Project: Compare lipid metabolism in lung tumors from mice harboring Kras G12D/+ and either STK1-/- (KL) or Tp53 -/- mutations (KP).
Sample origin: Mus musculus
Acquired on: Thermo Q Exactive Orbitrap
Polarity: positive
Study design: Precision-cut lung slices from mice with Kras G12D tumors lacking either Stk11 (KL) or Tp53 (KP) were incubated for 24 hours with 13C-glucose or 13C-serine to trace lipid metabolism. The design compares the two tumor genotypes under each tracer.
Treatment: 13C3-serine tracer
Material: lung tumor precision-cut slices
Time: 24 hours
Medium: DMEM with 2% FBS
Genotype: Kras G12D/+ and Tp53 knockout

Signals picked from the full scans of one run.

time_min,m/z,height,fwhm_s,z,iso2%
10.75,1718.058,3.7e6,5,1,47
10.75,1742.058,2.0e6,5,1,57
10.75,779.524,1.9e6,13,-,-
10.75,1670.058,1.1e6,5,1,57
10.75,1711.086,7.5e5,5,1,61
10.76,923.780,4.6e6,45,-,-
10.76,1694.059,3.3e6,4,1,50
10.76,737.510,2.5e6,6,1,-
10.76,877.795,2.4e6,45,-,-
10.76,755.521,2.2e6,5,1,15
10.76,870.754,1.9e6,35,-,-
10.76,862.541,1.9e6,6,-,-
10.76,634.480,1.7e6,6,1,-
10.76,773.532,1.7e6,5,1,-
10.76,774.564,1.6e6,11,1,-
10.76,875.789,1.5e6,37,-,-
10.76,880.775,1.3e6,36,-,-
10.76,767.595,1.2e6,6,-,-
10.76,943.826,9.6e5,35,-,-
10.76,1735.085,9.5e5,5,1,64
10.76,893.675,8.2e5,6,1,-
10.76,930.817,8.0e5,36,-,-
10.76,773.616,7.9e5,8,1,-
10.76,934.861,7.9e5,25,-,-
10.76,603.534,6.9e5,12,-,-
10.76,932.796,6.2e5,14,1,-
10.76,770.532,6.0e5,10,1,-
10.76,879.803,5.8e5,45,-,-
10.76,732.516,5.5e5,6,1,-
10.77,954.830,1.6e6,26,1,26
10.77,804.539,1.4e6,12,-,-
10.77,974.819,1.3e6,23,-,-
10.77,928.832,1.1e6,17,-,-
10.77,888.576,9.4e5,4,1,28
10.78,857.515,2.6e6,7,1,-
10.78,928.589,1.3e6,6,1,23
10.78,731.622,5.9e5,5,-,-
10.79,881.515,3.9e6,6,1,-
10.79,1184.771,2.8e6,5,1,-
10.79,951.820,2.6e6,46,-,-
10.79,800.580,7.2e5,13,1,-
10.79,770.613,6.2e5,15,-,-
10.80,512.467,4.9e6,6,1,-
10.80,647.422,4.7e6,5,1,16
10.80,579.509,3.5e6,5,1,8
10.80,665.432,1.7e6,5,1,-
10.80,931.794,1.2e6,29,-,-
10.80,682.459,9.1e5,5,1,-
10.80,922.776,8.1e5,54,-,-
10.80,862.820,6.7e5,32,-,-
10.80,768.598,6.6e5,7,-,-
10.81,537.487,2.1e6,5,1,-
10.81,734.496,1.6e6,12,1,23
10.81,794.533,8.4e5,4,-,-
10.81,1654.042,6.7e5,4,1,-
10.81,687.543,6.0e5,8,1,-
10.81,874.767,5.9e5,14,1,-
10.81,817.499,2.6e6,4,1,11
10.81,726.527,5.5e5,3,-,-
10.82,1582.042,8.6e5,5,1,64
10.83,717.554,5.8e6,6,1,10
10.83,926.575,4.6e6,5,1,-
10.83,808.512,3.2e6,11,1,43
10.83,909.548,2.4e6,5,1,20
10.83,845.591,2.0e6,4,1,11
10.83,1630.042,1.1e6,5,1,-
10.83,965.695,9.3e5,4,1,-
10.83,828.538,6.2e5,11,-,-
10.84,649.519,4.4e6,11,1,12
10.84,811.522,3.0e6,10,-,-
10.84,1542.027,2.3e6,4,1,51
10.84,793.499,1.7e6,7,1,-
10.84,801.552,1.7e6,5,1,21
10.84,1606.042,1.4e6,5,1,96
10.84,868.569,1.3e6,8,1,-
10.84,805.541,1.1e6,12,-,-
10.84,723.517,9.0e5,5,-,-
10.84,829.539,7.7e5,10,-,-
10.84,941.695,5.4e5,5,1,-
10.85,769.499,6.1e6,7,1,-
10.85,828.564,2.3e6,5,1,16
10.85,809.543,1.7e6,5,1,-
10.85,798.564,1.2e6,8,-,-
10.85,792.517,9.3e5,4,1,-
10.85,844.569,7.9e5,6,-,-
10.85,1541.011,7.2e5,5,-,-
10.85,687.495,7.2e5,6,1,-
10.85,1535.052,6.7e5,4,1,57
10.85,686.182,5.5e5,5,-,-
10.86,1518.026,3.5e6,4,1,48
10.86,1516.008,1.3e6,5,1,-
10.86,538.483,1.3e6,8,1,-
10.86,1511.054,1.3e6,4,1,37
10.86,785.474,7.7e5,6,-,-
10.86,1649.084,6.1e5,4,1,57
10.86,1449.016,5.9e5,4,1,49
10.87,1632.056,2.1e6,5,1,49
10.87,1243.752,6.3e5,10,-,-
10.87,1354.974,6.0e5,3,1,-
10.88,785.543,3.9e6,5,1,16
